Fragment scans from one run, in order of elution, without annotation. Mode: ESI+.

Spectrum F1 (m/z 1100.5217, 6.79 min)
255.107 Th, 4
262.949 Th, 3
284.121 Th, 2
312.153 Th, 3
351.053 Th, 2
357.186 Th, 2
385.183 Th, 11
597.263 Th, 25
598.264 Th, 3
872.437 Th, 10
912.403 Th, 5
1036.599 Th, 3
1100.520 Th, 100

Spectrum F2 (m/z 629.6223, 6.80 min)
134.096 Th, 11
171.113 Th, 5
199.071 Th, 13
201.123 Th, 5
204.065 Th, 6
217.082 Th, 13
230.149 Th, 11
248.160 Th, 6
344.142 Th, 36
345.143 Th, 6
354.187 Th, 6
356.143 Th, 6
368.188 Th, 6
376.255 Th, 17
383.179 Th, 5
385.183 Th, 13
389.708 Th, 34
390.211 Th, 5
403.161 Th, 6
439.245 Th, 12
447.702 Th, 5
491.281 Th, 12
554.224 Th, 5
596.965 Th, 7
597.261 Th, 100
598.265 Th, 27
612.348 Th, 37

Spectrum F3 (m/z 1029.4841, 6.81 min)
255.109 Th, 7
284.161 Th, 6
385.184 Th, 8
392.133 Th, 4
416.304 Th, 4
417.658 Th, 5
597.262 Th, 23
746.060 Th, 5
764.406 Th, 5
930.416 Th, 7
1029.487 Th, 100

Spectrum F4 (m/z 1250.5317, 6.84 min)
374.282 Th, 4
410.242 Th, 4
430.790 Th, 4
526.467 Th, 4
799.054 Th, 5
856.130 Th, 4
948.180 Th, 4
1214.255 Th, 5
1218.514 Th, 41
1219.496 Th, 30
1250.533 Th, 100

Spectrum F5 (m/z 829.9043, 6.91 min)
126.055 Th, 34
138.055 Th, 42
144.065 Th, 41
147.076 Th, 22
168.065 Th, 13
183.149 Th, 6
186.076 Th, 64
199.108 Th, 5
204.086 Th, 57
211.144 Th, 4
244.129 Th, 100
245.131 Th, 8
298.175 Th, 5
409.204 Th, 7
421.281 Th, 8
427.217 Th, 23
483.067 Th, 30
565.293 Th, 8
583.309 Th, 20
637.356 Th, 8
652.334 Th, 5
666.060 Th, 4
670.340 Th, 63
671.342 Th, 27
781.375 Th, 12
793.445 Th, 14
812.347 Th, 6

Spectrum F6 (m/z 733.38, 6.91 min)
129.102 Th, 6
167.092 Th, 100
168.096 Th, 10
264.145 Th, 19
342.165 Th, 5
360.177 Th, 10
402.188 Th, 6
420.198 Th, 30
421.199 Th, 11
537.220 Th, 5
550.243 Th, 7
583.225 Th, 6
698.342 Th, 6
714.336 Th, 45
715.341 Th, 38
716.343 Th, 28
733.378 Th, 79

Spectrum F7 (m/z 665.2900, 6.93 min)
147.091 Th, 100
148.095 Th, 8
341.089 Th, 4
359.100 Th, 35
360.103 Th, 7

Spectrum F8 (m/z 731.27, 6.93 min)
129.102 Th, 8
136.075 Th, 6
167.093 Th, 100
245.112 Th, 9
264.145 Th, 22
304.130 Th, 14
342.165 Th, 33
360.178 Th, 15
374.192 Th, 4
420.199 Th, 47
536.215 Th, 37
537.218 Th, 13
554.223 Th, 29
555.227 Th, 9
564.210 Th, 11
565.199 Th, 7
582.219 Th, 39
583.221 Th, 9
714.336 Th, 92
731.271 Th, 18

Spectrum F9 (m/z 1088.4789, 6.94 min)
106.147 Th, 6
311.054 Th, 6
363.780 Th, 7
626.538 Th, 7
714.241 Th, 7
715.331 Th, 6
1056.449 Th, 83
1057.456 Th, 41
1088.473 Th, 100

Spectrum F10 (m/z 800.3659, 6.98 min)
385.182 Th, 5
597.266 Th, 13
613.779 Th, 2
622.280 Th, 5
686.325 Th, 11
686.828 Th, 4
687.333 Th, 3
727.313 Th, 18
727.815 Th, 21
728.314 Th, 9
736.318 Th, 39
736.819 Th, 31
737.322 Th, 16
791.358 Th, 9
791.858 Th, 8
792.359 Th, 7
800.365 Th, 100

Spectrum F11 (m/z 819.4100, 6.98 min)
129.102 Th, 2
147.044 Th, 6
204.065 Th, 2
254.047 Th, 1
311.070 Th, 4
328.097 Th, 2
357.073 Th, 2
368.090 Th, 5
374.101 Th, 15
401.111 Th, 2
414.095 Th, 2
428.113 Th, 1
431.123 Th, 11
440.112 Th, 2
470.134 Th, 2
471.118 Th, 6
488.144 Th, 25
503.142 Th, 2
542.154 Th, 6
545.166 Th, 31
554.156 Th, 1
599.177 Th, 12
617.187 Th, 2
656.187 Th, 2
673.193 Th, 2
674.207 Th, 11
691.201 Th, 32
745.213 Th, 35
802.237 Th, 5
802.416 Th, 8
819.411 Th, 100

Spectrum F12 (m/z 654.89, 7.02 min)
127.032 Th, 5
136.062 Th, 6
161.107 Th, 9
202.064 Th, 4
284.172 Th, 7
344.142 Th, 9
349.175 Th, 5
362.170 Th, 10
405.176 Th, 11
409.196 Th, 100
433.207 Th, 5
504.197 Th, 12
521.223 Th, 7

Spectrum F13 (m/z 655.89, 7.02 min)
136.062 Th, 6
161.107 Th, 11
284.173 Th, 7
344.142 Th, 6
349.175 Th, 6
350.182 Th, 5
362.170 Th, 7
405.176 Th, 6
409.196 Th, 100
410.199 Th, 15
433.208 Th, 5
504.197 Th, 10
521.224 Th, 6

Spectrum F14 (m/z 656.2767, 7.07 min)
70.066 Th, 4
136.062 Th, 7
161.107 Th, 19
162.115 Th, 12
284.171 Th, 7
349.174 Th, 10
350.182 Th, 9
362.171 Th, 8
405.177 Th, 5
409.196 Th, 100
410.199 Th, 20
504.196 Th, 6

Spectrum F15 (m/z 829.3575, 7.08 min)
129.102 Th, 5
147.113 Th, 5
262.139 Th, 5
471.151 Th, 4
478.233 Th, 5
549.267 Th, 8
597.263 Th, 9
648.336 Th, 5
666.335 Th, 5
750.349 Th, 6
771.362 Th, 4
780.370 Th, 100
780.871 Th, 78
781.371 Th, 37
781.872 Th, 5
812.347 Th, 17

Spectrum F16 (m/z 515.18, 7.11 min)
72.081 Th, 12
84.045 Th, 9
84.081 Th, 9
86.097 Th, 24
92.099 Th, 7
115.051 Th, 4
116.071 Th, 4
120.081 Th, 6
129.102 Th, 10
130.050 Th, 10
136.076 Th, 33
147.044 Th, 13
163.039 Th, 100
164.042 Th, 12
167.093 Th, 6
182.081 Th, 66
183.149 Th, 11
185.098 Th, 8
193.097 Th, 8
211.144 Th, 10
220.060 Th, 54
239.102 Th, 35
277.083 Th, 16
296.124 Th, 8
301.079 Th, 8
335.135 Th, 14
353.144 Th, 6
470.306 Th, 12

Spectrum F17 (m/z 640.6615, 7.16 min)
185.098 Th, 18
199.071 Th, 19
217.082 Th, 46
226.155 Th, 45
230.149 Th, 18
231.062 Th, 16
240.134 Th, 36
244.130 Th, 44
301.079 Th, 40
316.151 Th, 19
355.198 Th, 15
421.170 Th, 18
447.703 Th, 17
455.259 Th, 17
489.339 Th, 16
579.279 Th, 20
597.263 Th, 100
598.263 Th, 39
604.360 Th, 50
617.242 Th, 21

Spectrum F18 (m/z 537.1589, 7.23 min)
70.066 Th, 29
72.081 Th, 9
84.081 Th, 7
86.097 Th, 21
120.081 Th, 8
129.102 Th, 9
147.044 Th, 14
184.073 Th, 5
263.139 Th, 8
358.100 Th, 9
374.095 Th, 100
375.098 Th, 16
537.158 Th, 82

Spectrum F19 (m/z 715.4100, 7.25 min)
680.365 Th, 8
696.328 Th, 11
697.402 Th, 73
698.362 Th, 100

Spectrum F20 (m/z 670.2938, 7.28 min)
150.077 Th, 8
161.107 Th, 11
284.172 Th, 7
349.175 Th, 10
350.182 Th, 8
362.171 Th, 4
409.196 Th, 100
410.200 Th, 22
504.197 Th, 6

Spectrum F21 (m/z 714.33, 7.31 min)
268.155 Th, 5
498.302 Th, 2
668.330 Th, 4
696.325 Th, 46
697.414 Th, 40
698.362 Th, 4
714.335 Th, 100

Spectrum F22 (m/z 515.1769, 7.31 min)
70.066 Th, 4
86.097 Th, 5
115.050 Th, 5
136.076 Th, 28
147.044 Th, 11
163.039 Th, 100
164.042 Th, 9
165.054 Th, 6
172.071 Th, 5
182.081 Th, 61
183.084 Th, 5
193.097 Th, 9
198.076 Th, 4
220.060 Th, 44
221.064 Th, 4
239.102 Th, 28
277.081 Th, 10
296.123 Th, 5
307.139 Th, 4
335.135 Th, 9

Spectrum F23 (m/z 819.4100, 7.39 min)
514.237 Th, 2
531.278 Th, 1
532.253 Th, 1
548.280 Th, 1
550.261 Th, 1
657.298 Th, 1
744.367 Th, 1
784.383 Th, 1
785.377 Th, 2
788.401 Th, 2
789.397 Th, 1
801.401 Th, 2
802.416 Th, 13
803.401 Th, 2
817.433 Th, 3
819.411 Th, 100

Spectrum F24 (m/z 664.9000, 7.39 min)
184.090 Th, 8
185.098 Th, 77
186.106 Th, 25
212.007 Th, 57
214.005 Th, 60
215.008 Th, 6
230.095 Th, 7
269.110 Th, 18
328.184 Th, 100
329.187 Th, 23
340.184 Th, 13
372.173 Th, 11
560.205 Th, 7
560.534 Th, 7
560.866 Th, 6
563.202 Th, 7
566.206 Th, 7
568.873 Th, 9
569.203 Th, 11
569.537 Th, 12
569.865 Th, 10
574.205 Th, 7
574.543 Th, 14
574.876 Th, 17
575.208 Th, 19
575.543 Th, 10
575.876 Th, 7
580.214 Th, 11
580.548 Th, 13
580.880 Th, 21
581.215 Th, 20
581.549 Th, 12
586.552 Th, 6
586.885 Th, 9

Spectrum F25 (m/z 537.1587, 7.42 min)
86.097 Th, 5
358.100 Th, 9
374.095 Th, 100
375.098 Th, 16
537.158 Th, 77

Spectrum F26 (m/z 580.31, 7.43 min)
310.151 Th, 5
502.279 Th, 5
503.261 Th, 12
530.271 Th, 100
531.273 Th, 35
548.282 Th, 26
549.285 Th, 9

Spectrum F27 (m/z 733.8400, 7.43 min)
102.055 Th, 5
103.055 Th, 5
120.081 Th, 100
121.084 Th, 9
167.092 Th, 5
199.071 Th, 5
207.113 Th, 33
208.116 Th, 4
235.107 Th, 18
240.133 Th, 7
281.113 Th, 34
282.115 Th, 5
368.145 Th, 5
385.182 Th, 5
447.701 Th, 10
448.199 Th, 4
506.238 Th, 7
597.263 Th, 11
696.331 Th, 13
697.337 Th, 5
716.317 Th, 6

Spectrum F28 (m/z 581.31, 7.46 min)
310.150 Th, 5
502.280 Th, 5
503.261 Th, 12
504.263 Th, 5
530.272 Th, 100
531.274 Th, 45
532.275 Th, 12
548.282 Th, 23
549.286 Th, 11

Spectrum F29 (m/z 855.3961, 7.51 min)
136.076 Th, 9
263.139 Th, 18
463.230 Th, 9
761.373 Th, 32
762.379 Th, 15
820.413 Th, 4
821.414 Th, 46
822.416 Th, 78
823.420 Th, 20
835.423 Th, 10
836.428 Th, 41
837.426 Th, 19
853.440 Th, 100

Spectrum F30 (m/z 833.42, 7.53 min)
505.240 Th, 1
514.243 Th, 1
530.276 Th, 1
532.252 Th, 1
548.279 Th, 1
550.264 Th, 1
671.310 Th, 1
740.366 Th, 1
742.393 Th, 1
798.392 Th, 1
802.420 Th, 5
814.358 Th, 1
815.399 Th, 2
816.431 Th, 11
817.423 Th, 3
833.425 Th, 100

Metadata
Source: Theonella swinhoei
Instrument: Q Exactive
Preparation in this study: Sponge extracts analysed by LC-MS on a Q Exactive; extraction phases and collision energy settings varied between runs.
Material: sponge tissue
Data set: Theonella swinhoei (white chemotype)
Accession: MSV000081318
